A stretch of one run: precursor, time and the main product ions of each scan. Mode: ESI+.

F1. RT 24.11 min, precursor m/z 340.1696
Mass	Abundance [%]
115.0510	6.6
116.0491	4.7
167.0595	7.4
278.0984	6.7
280.1424	100.0
281.1482	16.4
305.0967	11.2
306.0952	86.7
307.0994	18.5
338.1199	98.2

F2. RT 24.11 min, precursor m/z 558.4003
Mass	Abundance [%]
269.1213	35.9
343.1227	56.8
345.1233	48.7
364.1420	49.2
395.2460	32.5
423.3216	45.3
425.3423	29.5
441.3297	100.0
556.1990	32.9
556.3618	28.6

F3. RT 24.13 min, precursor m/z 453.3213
Mass	Abundance [%]
105.0715	3.6
288.0453	2.9
319.0583	5.1
390.2520	2.9
391.2957	3.3
417.3230	3.8
437.2120	3.9
444.7991	3.3
451.3237	6.8
453.3161	100.0

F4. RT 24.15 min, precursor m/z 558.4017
Mass	Abundance [%]
107.0825	35.7
271.0753	25.6
310.2349	37.9
322.2271	25.6
331.1877	29.2
353.2576	31.8
364.1562	35.0
423.3167	40.1
441.3233	100.0
556.4174	45.1

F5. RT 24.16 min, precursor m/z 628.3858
Mass	Abundance [%]
105.0674	100.0
259.1292	18.4
269.1410	13.7
308.2590	34.6
309.2672	14.6
373.2213	28.5
507.2921	71.8
508.2935	26.4
611.3660	50.2
612.3756	28.3

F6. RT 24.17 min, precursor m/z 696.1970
Mass	Abundance [%]
160.0729	94.0
261.0054	83.6
342.0436	29.6
390.0630	59.7
408.0820	82.3
409.0865	41.3
420.0719	100.0
421.0792	28.8
693.4455	35.8
694.4098	36.4

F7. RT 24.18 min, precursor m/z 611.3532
Mass	Abundance [%]
160.0773	62.5
259.1131	64.2
299.1746	44.5
316.1848	69.4
331.1074	47.4
343.1291	83.3
452.2697	97.1
459.0861	47.4
504.1538	42.8
609.4091	100.0

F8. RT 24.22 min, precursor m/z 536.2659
Mass	Abundance [%]
95.0799	10.4
130.0661	26.5
303.0960	9.7
307.2637	91.3
308.2701	12.9
328.1541	100.0
329.1667	27.0
340.1636	9.6
340.3353	9.9
342.1648	13.8

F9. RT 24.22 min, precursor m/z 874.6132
Mass	Abundance [%]
96.0114	39.1
343.1464	50.4
345.1518	42.6
367.1399	53.9
414.2793	74.8
421.2278	100.0
431.1246	40.0
469.2120	43.5
478.1469	43.5
750.8815	40.0

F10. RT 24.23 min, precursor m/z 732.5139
Mass	Abundance [%]
117.0908	23.1
133.0866	40.4
265.1687	21.0
337.1147	60.3
337.2813	25.7
399.2546	47.8
421.2346	100.0
593.5449	32.6
730.4252	38.9
732.5170	58.8

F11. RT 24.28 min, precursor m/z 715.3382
Mass	Abundance [%]
105.0666	4.2
316.1146	3.7
421.2327	5.9
575.5031	100.0
576.5054	39.3
577.5121	8.4
699.4016	4.4

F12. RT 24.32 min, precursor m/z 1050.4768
Mass	Abundance [%]
155.0726	17.9
345.1509	6.1
367.1409	5.3
421.2274	7.2
457.2750	5.4
539.2150	6.4
585.2576	5.3
625.2473	8.6
711.2944	7.0
1050.4708	100.0

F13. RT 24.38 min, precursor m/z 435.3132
Mass	Abundance [%]
105.0654	23.8
269.1061	25.4
297.0937	13.3
303.0387	13.4
326.9156	16.2
344.1490	23.4
345.1526	17.7
357.2767	100.0
358.2829	17.1
371.1340	12.6

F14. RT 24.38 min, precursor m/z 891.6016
Mass	Abundance [%]
333.1181	5.0
361.2212	4.0
397.2695	15.0
398.2695	10.3
399.2951	5.9
457.2890	73.5
458.2933	100.0
458.8912	4.0
459.2905	39.4
460.2998	8.2

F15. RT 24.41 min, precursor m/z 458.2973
Mass	Abundance [%]
258.1636	4.2
265.1868	4.1
397.2722	75.6
398.2736	16.9
399.2800	4.6
438.2879	5.6
439.3110	3.5
442.3353	3.4
456.3416	4.6
458.2975	100.0

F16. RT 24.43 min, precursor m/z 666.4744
Mass	Abundance [%]
307.2535	43.7
337.2839	41.2
353.2116	47.7
495.4492	61.3
523.4675	100.0
524.4713	47.3
645.5182	52.7
647.4514	45.9
648.4402	50.5
664.4590	43.0

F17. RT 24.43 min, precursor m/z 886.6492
Mass	Abundance [%]
313.0944	65.7
341.1157	27.0
357.2666	69.1
358.2784	41.7
359.2933	36.8
452.3160	53.9
453.3388	77.4
455.2749	29.9
457.2880	100.0
590.1816	37.7

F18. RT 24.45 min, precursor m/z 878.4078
Mass	Abundance [%]
189.1703	37.2
278.1586	33.1
311.2988	44.1
327.1511	100.0
345.1522	37.9
367.1440	50.3
431.1968	53.1
453.1537	51.7
501.2143	33.8
862.4589	39.3

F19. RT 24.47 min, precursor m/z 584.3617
Mass	Abundance [%]
105.0675	87.3
313.1786	5.8
359.2087	39.7
360.2036	13.6
373.2124	11.6
463.2648	100.0
464.2642	28.5
465.2814	8.9
552.2834	6.0
567.3314	18.4

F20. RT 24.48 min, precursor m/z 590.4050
Mass	Abundance [%]
269.1065	50.6
291.2327	100.0
293.2159	45.7
297.9878	51.2
343.1346	58.0
347.1252	48.1
441.1234	45.7
445.0399	45.7
457.2938	65.4
555.4099	51.9

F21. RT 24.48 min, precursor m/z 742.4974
Mass	Abundance [%]
111.0402	12.6
343.1341	15.7
551.4987	33.1
552.4905	16.9
567.1259	15.3
725.4662	38.0
726.4575	25.5
739.5037	18.9
740.4987	16.8
742.4942	100.0

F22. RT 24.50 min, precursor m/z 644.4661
Mass	Abundance [%]
273.1032	23.1
307.2512	26.4
337.0973	29.2
343.1341	68.2
344.1407	37.2
345.1365	44.6
397.2520	30.6
407.0626	100.0
409.0988	25.7
642.3683	26.2

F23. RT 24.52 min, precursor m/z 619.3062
Mass	Abundance [%]
107.0862	8.2
261.0088	6.5
321.1460	100.0
322.1599	8.5
335.1274	6.4
359.1641	6.6
362.1672	13.2
603.3979	23.6
604.4247	5.9
617.3601	7.3

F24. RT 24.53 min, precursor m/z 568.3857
Mass	Abundance [%]
265.1404	53.0
273.1962	45.8
291.2242	100.0
355.1068	49.4
359.0948	68.7
517.3284	60.3
535.3099	73.5
553.3952	45.8
554.3290	56.0
566.3036	50.0

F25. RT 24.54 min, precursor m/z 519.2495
Mass	Abundance [%]
269.1079	16.5
270.0881	13.3
288.0865	10.6
329.1299	13.6
361.1481	14.5
389.1481	100.0
390.1591	17.9
459.2298	10.3
487.2204	24.7
519.2535	16.9

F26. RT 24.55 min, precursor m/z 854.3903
Mass	Abundance [%]
281.0891	100.0
303.1227	90.4
305.1219	68.2
343.1425	94.1
345.1547	83.0
367.1203	76.3
389.1599	99.3
431.1898	83.0
432.1866	66.7
453.1734	74.8

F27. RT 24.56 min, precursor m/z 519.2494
Mass	Abundance [%]
269.1072	15.3
288.0859	14.5
329.1225	6.9
343.1237	6.7
361.1522	11.5
367.1761	11.6
389.1473	100.0
390.1453	18.6
459.2237	7.3
487.2309	21.9

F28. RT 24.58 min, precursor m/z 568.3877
Mass	Abundance [%]
95.0896	44.1
121.0652	74.1
291.2337	100.0
334.0995	40.0
353.2127	42.9
355.2500	66.5
383.2493	41.8
436.1839	40.6
535.3289	80.6
553.3448	42.4

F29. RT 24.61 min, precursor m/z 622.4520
Mass	Abundance [%]
109.0975	68.0
275.2677	25.3
307.2569	65.4
309.1808	38.4
321.1405	62.5
322.1430	33.4
353.2230	42.4
492.2878	33.4
620.4243	100.0
622.4506	61.0

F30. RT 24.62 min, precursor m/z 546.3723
Mass	Abundance [%]
103.0478	14.7
146.0215	61.6
291.2259	39.9
292.2493	16.6
319.1073	98.5
335.1296	17.1
351.1326	100.0
352.1302	33.7
529.3440	17.1
543.4602	15.3

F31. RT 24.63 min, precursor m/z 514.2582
Mass	Abundance [%]
120.0465	4.8
121.1020	6.4
274.1837	7.8
343.1127	5.8
355.0248	7.2
388.1927	4.8
496.2549	6.1
511.4050	6.4
512.3296	9.4
514.2535	100.0

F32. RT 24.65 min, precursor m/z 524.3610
Mass	Abundance [%]
95.0783	53.3
105.0644	38.6
107.0817	54.9
120.0865	45.7
121.0572	61.4
291.2283	100.0
304.1879	44.0
355.3331	34.2
365.1275	32.6
489.3339	33.2

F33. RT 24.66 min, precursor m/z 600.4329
Mass	Abundance [%]
309.1917	48.3
327.2143	25.7
353.2144	30.2
532.3687	28.8
566.0121	27.4
567.0837	36.8
568.0777	31.2
583.4417	26.0
597.3563	33.3
598.3959	100.0

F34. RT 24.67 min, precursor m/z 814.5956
Mass	Abundance [%]
335.2451	33.4
353.2470	100.0
355.2628	43.4
356.2612	40.0
744.5132	37.5
761.5345	43.4
762.5458	52.4
763.5557	30.3
780.5455	55.5
798.5499	65.4

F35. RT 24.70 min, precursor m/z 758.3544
Mass	Abundance [%]
281.1028	43.6
327.1543	43.6
345.1539	100.0
367.1383	45.0
413.1779	35.2
431.1902	77.6
457.3336	95.6
458.3355	42.3
517.2260	61.7
689.3290	37.2

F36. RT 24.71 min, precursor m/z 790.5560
Mass	Abundance [%]
384.1488	9.9
492.3046	9.9
493.3112	17.0
553.3824	11.1
605.5351	22.0
719.4686	12.7
773.5481	42.3
774.5086	24.8
775.5255	11.6
790.5502	100.0

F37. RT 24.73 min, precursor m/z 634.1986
Mass	Abundance [%]
261.0080	100.0
263.0157	27.5
316.1891	18.6
321.1512	68.0
362.1645	34.1
420.0763	67.8
421.0809	18.6
493.3940	26.9
495.4371	25.6
634.2012	38.6

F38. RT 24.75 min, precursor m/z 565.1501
Mass	Abundance [%]
413.0937	5.9
427.1065	2.4
431.0812	8.2
432.0876	2.7
445.0679	6.7
446.0789	4.8
459.0809	2.8
461.0959	13.5
462.0995	3.4
565.1453	100.0

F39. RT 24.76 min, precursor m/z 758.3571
Mass	Abundance [%]
281.0995	49.2
327.1453	38.6
345.1487	89.5
346.1638	29.3
367.1327	48.1
431.1882	84.3
453.1729	40.4
457.3235	100.0
517.2263	38.6
603.2538	35.4

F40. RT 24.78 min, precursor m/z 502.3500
Mass	Abundance [%]
121.0655	64.0
133.0819	35.5
273.2192	30.0
291.2323	100.0
292.2409	38.6
311.2595	25.4
335.2447	24.4
353.2111	24.9
467.3024	23.2
500.3853	43.7

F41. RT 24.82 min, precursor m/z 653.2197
Mass	Abundance [%]
160.0755	13.0
303.0538	100.0
304.0601	17.0
305.0521	11.5
321.1486	42.4
322.1532	9.2
390.0213	8.4
462.1208	54.2
463.1239	14.8
464.1206	14.6

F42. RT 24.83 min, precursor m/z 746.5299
Mass	Abundance [%]
133.0827	6.4
319.2280	6.3
321.1138	6.3
343.1264	7.3
449.3690	27.4
450.3806	7.3
729.4933	23.4
730.5106	15.2
744.5018	6.6
746.5235	100.0

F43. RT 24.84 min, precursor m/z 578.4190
Mass	Abundance [%]
95.0793	70.8
133.0870	90.2
281.1073	98.4
301.1347	65.9
307.1577	86.2
335.1243	84.6
370.1576	86.2
545.2302	65.9
576.2224	71.5
576.3327	100.0

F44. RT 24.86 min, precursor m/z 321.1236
Mass	Abundance [%]
115.0529	6.1
143.0349	3.1
279.1122	100.0
280.1138	21.0
321.1229	93.9

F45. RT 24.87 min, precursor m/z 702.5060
Mass	Abundance [%]
227.1999	3.5
353.2139	2.8
359.2745	8.1
383.3364	2.6
425.2109	2.3
685.4724	28.0
686.4811	16.2
687.4763	6.7
700.4972	4.4
702.4973	100.0

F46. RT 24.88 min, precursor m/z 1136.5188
Mass	Abundance [%]
155.0694	13.3
327.1461	11.5
399.1346	7.7
427.3906	9.1
539.2069	10.1
625.2416	17.3
663.2866	6.8
711.2769	11.9
716.5106	12.3
1136.5079	100.0

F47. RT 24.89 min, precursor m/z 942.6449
Mass	Abundance [%]
115.0703	46.5
133.0880	48.0
321.1725	41.7
343.1362	100.0
393.1996	44.1
525.2349	41.7
663.2708	59.0
665.2661	54.3
808.2606	58.3
926.6049	58.3

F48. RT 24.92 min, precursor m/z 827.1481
Mass	Abundance [%]
261.0061	53.4
262.0099	20.7
263.0034	17.4
408.0724	60.4
409.0749	25.2
410.0721	26.0
420.0754	100.0
421.0762	66.2
422.0717	36.1
827.1481	21.4

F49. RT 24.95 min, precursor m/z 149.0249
Mass	Abundance [%]
121.0324	100.0
121.2431	32.6
121.3500	19.4
128.8735	5.1

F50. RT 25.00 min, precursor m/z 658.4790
Mass	Abundance [%]
227.1997	4.7
321.1435	5.5
343.1295	21.0
359.2719	15.1
383.0760	6.0
383.2018	36.6
384.2117	4.7
641.4434	60.6
642.4468	23.3
658.4724	100.0

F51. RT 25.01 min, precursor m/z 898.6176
Mass	Abundance [%]
122.0670	29.2
301.1343	41.5
321.1452	29.8
343.1327	84.0
344.1467	44.7
345.1227	49.5
349.0392	29.8
450.0811	31.9
622.2643	32.4
883.5792	100.0

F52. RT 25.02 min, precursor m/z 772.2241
Mass	Abundance [%]
261.0060	100.0
263.0107	21.8
353.1511	13.2
372.0666	10.6
373.0752	11.4
420.0803	79.7
421.0807	53.2
494.2783	11.5
512.2358	11.0
772.2184	71.9

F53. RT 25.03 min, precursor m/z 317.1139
Mass	Abundance [%]
107.0749	100.0
115.0435	67.8
119.0899	90.4
119.9700	54.8
120.9372	48.4
130.0686	43.6
133.0808	50.0
159.0668	51.6
261.1206	59.7
284.0781	67.8

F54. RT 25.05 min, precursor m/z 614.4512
Mass	Abundance [%]
133.0858	5.8
271.2292	12.1
301.1433	5.9
343.1322	10.0
359.2815	18.1
553.3887	6.0
597.4124	91.5
598.4255	31.6
599.4130	10.5
614.4457	100.0

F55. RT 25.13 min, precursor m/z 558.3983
Mass	Abundance [%]
322.2342	39.6
370.2536	100.0
371.2551	38.6
384.3549	74.4
388.2657	36.3
511.4066	36.3
543.3407	32.0
556.2673	32.2
556.4495	32.5
558.3932	70.8

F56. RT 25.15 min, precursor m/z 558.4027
Mass	Abundance [%]
301.1382	24.3
322.2375	36.9
352.2509	40.2
370.2584	100.0
384.3419	36.7
388.2718	18.2
511.4024	28.2
543.3466	17.5
556.3845	19.9
558.3991	70.7

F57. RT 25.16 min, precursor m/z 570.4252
Mass	Abundance [%]
121.0243	14.5
149.0221	100.0
227.2043	18.9
279.1583	88.9
301.1487	14.3
359.2757	11.9
553.3970	94.2
554.3899	34.8
555.3872	10.3
570.4221	61.9

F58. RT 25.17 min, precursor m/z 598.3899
Mass	Abundance [%]
95.0827	1.8
301.1382	10.5
302.1406	3.5
317.1209	2.5
318.1128	2.7
319.1166	1.6
319.2266	3.6
410.2615	4.4
452.2740	3.5
598.3899	100.0

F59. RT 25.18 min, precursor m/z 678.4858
Mass	Abundance [%]
291.2354	6.6
317.2361	4.4
335.2531	8.8
535.3055	4.7
537.4935	9.3
538.4915	4.2
661.4491	54.1
662.4518	13.5
663.4697	5.3
678.4798	100.0

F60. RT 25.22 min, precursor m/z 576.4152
Mass	Abundance [%]
96.0413	8.0
149.0234	20.8
279.1573	14.8
301.1414	100.0
302.1440	5.7
322.2368	8.5
352.2452	6.4
370.2589	28.2
371.2608	7.1
558.3981	14.0

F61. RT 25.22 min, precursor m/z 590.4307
Mass	Abundance [%]
121.0613	11.2
291.2200	12.4
292.2294	14.9
301.1345	11.0
335.2520	11.5
447.2510	28.8
573.3961	100.0
574.3891	24.3
575.3989	9.2
588.4366	8.3

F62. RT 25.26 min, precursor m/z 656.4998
Mass	Abundance [%]
115.0739	6.7
117.0884	6.3
259.1287	9.7
303.0558	14.1
304.0502	11.6
305.0536	7.9
343.1225	9.6
639.4647	31.4
640.4713	13.7
656.4910	100.0

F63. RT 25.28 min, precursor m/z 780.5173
Mass	Abundance [%]
103.0354	18.6
291.2299	2.7
292.2321	1.9
378.2504	2.3
411.2208	2.5
746.4692	2.3
763.4789	8.3
764.5120	4.2
765.4740	3.3
780.5125	100.0

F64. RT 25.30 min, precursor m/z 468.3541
Mass	Abundance [%]
103.0358	100.0
133.0845	10.2
283.1850	17.4
297.1519	46.7
303.0482	11.5
349.2854	10.2
417.1172	14.7
451.3206	30.7
452.3293	13.5
453.3159	12.1

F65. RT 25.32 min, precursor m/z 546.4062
Mass	Abundance [%]
107.0840	6.0
291.2290	20.0
301.1404	8.0
335.2589	15.8
403.2275	44.3
404.2365	7.3
529.3700	100.0
530.3679	20.3
531.3752	9.9
544.3657	8.6

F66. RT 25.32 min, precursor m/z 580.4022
Mass	Abundance [%]
301.1394	100.0
302.1461	17.3
550.3830	27.6
551.3828	8.2

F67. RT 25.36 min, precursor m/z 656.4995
Mass	Abundance [%]
261.0062	100.0
262.0121	16.8
263.0013	20.3
346.0562	21.3
420.0741	62.7
421.0769	22.6
422.0694	16.3
639.4656	18.7
640.4615	8.0
656.4943	60.1

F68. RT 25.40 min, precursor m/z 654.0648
Mass	Abundance [%]
261.0076	100.0
262.0090	16.1
263.0036	13.7
346.0559	23.7
347.0578	7.3
372.0691	8.6
420.0758	65.2
421.0777	19.2
422.0718	12.8
639.4666	12.1

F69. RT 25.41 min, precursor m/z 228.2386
Mass	Abundance [%]
88.0623	10.6
95.0801	12.4
98.0994	7.1
100.0768	21.6
102.0892	100.0
103.0925	7.7
116.1067	8.5
121.0980	10.6
130.1159	6.8
228.2416	8.8

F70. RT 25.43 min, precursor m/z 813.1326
Mass	Abundance [%]
160.0786	26.9
261.0081	100.0
262.0126	50.8
262.9975	36.4
371.2841	25.9
411.2587	46.6
420.0746	91.5
421.0842	54.9
422.0719	72.1
813.1307	38.4

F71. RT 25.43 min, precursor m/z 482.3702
Mass	Abundance [%]
109.1004	31.9
121.0694	33.3
227.2065	27.0
283.1767	31.5
297.1449	32.6
301.1380	28.5
335.2829	25.9
411.3284	100.0
429.3147	40.7
465.3426	80.0

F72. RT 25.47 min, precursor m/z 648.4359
Mass	Abundance [%]
103.0385	15.8
121.0606	4.4
291.2316	10.1
316.1938	4.0
323.1543	3.2
335.2518	6.6
505.2633	11.7
631.4004	23.4
632.4106	10.2
648.4322	100.0

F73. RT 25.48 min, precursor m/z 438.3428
Mass	Abundance [%]
89.0591	39.2
95.0804	39.2
103.0345	76.8
227.2018	85.6
301.1371	100.0
305.2611	40.8
324.0790	85.6
363.3106	42.4
421.3117	68.8
422.3245	67.2

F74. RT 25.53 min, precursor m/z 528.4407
Mass	Abundance [%]
118.0824	13.8
262.1731	24.3
301.1405	33.0
310.3163	20.1
384.3416	52.7
385.3447	18.0
401.3684	16.0
510.4189	84.7
511.4002	43.7
528.4372	100.0

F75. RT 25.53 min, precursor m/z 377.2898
Mass	Abundance [%]
100.0744	23.5
106.0612	16.6
135.1122	12.6
245.2096	13.8
259.0979	14.9
314.2578	13.8
335.2642	16.3
362.0698	15.2
363.3018	35.3
375.2515	100.0

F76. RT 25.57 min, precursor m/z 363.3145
Mass	Abundance [%]
94.0553	66.7
95.0862	56.1
105.0720	66.7
109.1038	71.9
111.0460	73.7
157.1189	66.7
324.2417	61.4
345.1488	68.4
360.1128	100.0
361.2168	57.9

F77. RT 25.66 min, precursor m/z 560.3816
Mass	Abundance [%]
103.0363	56.0
285.1696	28.5
291.2306	36.5
335.2609	22.3
371.2030	10.6
417.2119	100.0
418.2175	19.4
543.3510	28.8
544.3565	11.1
560.3792	83.4

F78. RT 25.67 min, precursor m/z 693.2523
Mass	Abundance [%]
160.0763	26.6
261.0100	87.3
262.0091	12.7
274.1850	16.9
420.0750	100.0
421.0782	21.7
549.4855	51.7
550.4835	28.9
551.4902	17.9
693.2500	53.3

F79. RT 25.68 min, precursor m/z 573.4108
Mass	Abundance [%]
149.0210	52.2
279.1562	80.3
297.2371	100.0
322.2303	51.8
343.1244	43.0
370.2522	82.5
528.4087	86.4
529.3853	54.8
558.3953	89.9
571.4348	54.8

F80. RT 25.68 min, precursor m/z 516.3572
Mass	Abundance [%]
103.0363	38.6
291.2318	34.7
292.2268	7.3
299.2203	10.6
309.1665	22.2
327.1757	14.4
373.1825	100.0
374.1848	12.9
499.3323	9.7
516.3569	22.9

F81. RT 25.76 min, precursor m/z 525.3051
Mass	Abundance [%]
101.0550	2.0
104.1041	10.6
111.0440	3.6
281.1674	1.3
506.3614	5.9
507.3575	2.0
510.3846	1.5
522.3088	6.2
523.3107	2.7
525.3046	100.0

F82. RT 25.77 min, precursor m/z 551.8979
Mass	Abundance [%]
301.2740	14.7
309.1824	14.4
343.1358	36.0
455.0072	9.8
503.3073	11.9
533.3710	10.0
549.2067	9.4
549.4108	9.3
550.1945	8.9
550.3849	100.0

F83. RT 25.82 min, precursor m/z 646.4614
Mass	Abundance [%]
103.0328	28.4
265.1613	26.9
273.1161	30.0
301.1410	26.9
307.2463	26.5
316.1918	100.0
353.2222	28.8
631.4061	56.3
643.3438	26.5
644.2997	42.8

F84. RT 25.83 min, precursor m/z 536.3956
Mass	Abundance [%]
107.0923	38.3
133.0831	100.0
261.1210	49.7
371.2149	38.9
400.2720	40.4
428.2650	64.3
460.2710	40.9
500.3628	39.9
517.3264	43.0
534.2292	37.8

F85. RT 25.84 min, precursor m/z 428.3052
Mass	Abundance [%]
93.0662	71.9
103.0307	46.9
105.0656	43.8
267.1711	46.9
281.1153	41.4
285.1458	100.0
373.2909	41.4
384.3482	41.4
394.1582	68.7
426.2376	41.4

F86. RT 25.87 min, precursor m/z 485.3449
Mass	Abundance [%]
105.0744	20.8
113.0215	25.1
291.1919	100.0
292.2064	15.0
310.2646	23.4
313.2583	14.4
363.1408	11.6
403.2101	16.9
452.3521	14.4
483.2925	46.1

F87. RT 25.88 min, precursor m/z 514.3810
Mass	Abundance [%]
103.0358	80.0
133.0842	23.2
287.1617	23.4
291.2251	44.5
309.1674	52.5
327.1891	24.7
335.2706	23.4
373.1834	100.0
397.2413	18.7
497.3490	18.5

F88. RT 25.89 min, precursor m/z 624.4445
Mass	Abundance [%]
107.0858	78.5
265.1796	82.3
271.2635	76.6
322.0129	96.3
323.1940	86.0
343.1296	100.0
377.3290	82.3
591.3425	98.1
621.3280	80.4
622.4084	94.4

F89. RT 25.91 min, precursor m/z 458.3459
Mass	Abundance [%]
119.0848	3.3
121.0636	7.6
271.1565	3.2
291.2289	20.9
292.2299	3.2
315.1811	100.0
316.1839	15.7
335.2544	5.0
441.3191	31.2
442.3220	8.0

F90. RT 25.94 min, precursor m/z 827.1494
Mass	Abundance [%]
160.0744	11.5
261.0087	49.5
263.0081	11.2
408.0752	66.7
409.0808	17.0
410.0752	17.6
420.0730	100.0
421.0758	41.0
422.0638	31.5
827.1386	17.0

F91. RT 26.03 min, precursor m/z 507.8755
Mass	Abundance [%]
133.0851	75.2
259.1187	40.5
324.1887	52.1
421.2164	100.0
474.2685	62.6
475.2930	86.3
492.2796	75.7
503.3029	56.8
505.4469	77.8
506.2801	95.8

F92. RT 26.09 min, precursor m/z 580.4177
Mass	Abundance [%]
133.0792	80.8
301.1392	100.0
309.1868	59.0
323.2346	51.9
327.2059	62.4
353.2213	66.9
370.2520	68.6
371.2468	72.8
383.3192	97.1
459.2801	51.0

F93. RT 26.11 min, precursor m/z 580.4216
Mass	Abundance [%]
133.0811	68.3
301.1369	91.0
309.2016	30.6
353.2219	37.1
383.3278	100.0
384.3337	30.8
397.2396	34.9
559.3957	34.5
577.4052	34.3
578.4371	37.9

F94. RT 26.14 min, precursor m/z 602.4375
Mass	Abundance [%]
96.0411	33.9
103.0344	32.2
133.0818	54.8
301.1401	73.8
315.2813	48.2
331.2220	89.3
348.2567	31.8
396.2697	100.0
415.2543	33.9
600.4256	59.8

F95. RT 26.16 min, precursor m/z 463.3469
Mass	Abundance [%]
97.0048	8.4
113.0543	5.3
123.0261	7.7
124.0309	7.3
261.0071	100.0
262.0093	16.5
263.0090	15.1
353.2218	5.3
409.2830	4.9
450.0300	5.6

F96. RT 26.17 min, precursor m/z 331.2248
Mass	Abundance [%]
95.0828	2.4
97.0611	2.4
119.0889	2.8
295.2931	6.4
312.2861	12.9
313.2706	7.8
314.2818	5.2
315.2445	2.8
329.2200	4.5
331.2232	100.0

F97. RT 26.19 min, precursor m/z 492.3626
Mass	Abundance [%]
107.0774	30.5
117.0675	33.3
321.2426	33.9
327.2440	100.0
352.2953	40.2
357.1414	43.1
384.2552	31.0
439.3440	31.0
441.2694	30.5
474.2728	35.1

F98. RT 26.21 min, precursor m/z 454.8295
Mass	Abundance [%]
105.0731	20.5
121.0654	15.4
291.2349	29.4
294.1147	26.4
315.1766	100.0
411.3669	16.4
437.3027	30.1
438.3337	14.5
441.3215	52.1
453.3167	44.4

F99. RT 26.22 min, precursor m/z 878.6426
Mass	Abundance [%]
103.0366	95.3
117.0903	78.1
128.0641	93.8
133.0966	70.3
269.1162	93.8
281.1760	84.4
283.2123	75.0
300.1763	85.9
538.4499	81.2
862.6711	100.0

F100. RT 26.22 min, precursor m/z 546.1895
Mass	Abundance [%]
146.0235	8.0
291.2292	40.3
292.2364	9.3
335.2533	17.1
369.1449	9.7
403.2320	85.7
404.2317	18.4
482.1267	9.1
529.3746	100.0
530.3740	29.1

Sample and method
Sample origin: Paracoccus homiensis
Acquired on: micrOTOF-Q II
Preparation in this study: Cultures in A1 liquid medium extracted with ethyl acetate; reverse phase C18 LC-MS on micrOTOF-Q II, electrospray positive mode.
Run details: method: C18 reverse phase, ESI positive, micrOTOF-Q II; material: bacterial culture extract; medium: A1 liquid medium; insecticidal activity class: C; extract: ethyl acetate
Study: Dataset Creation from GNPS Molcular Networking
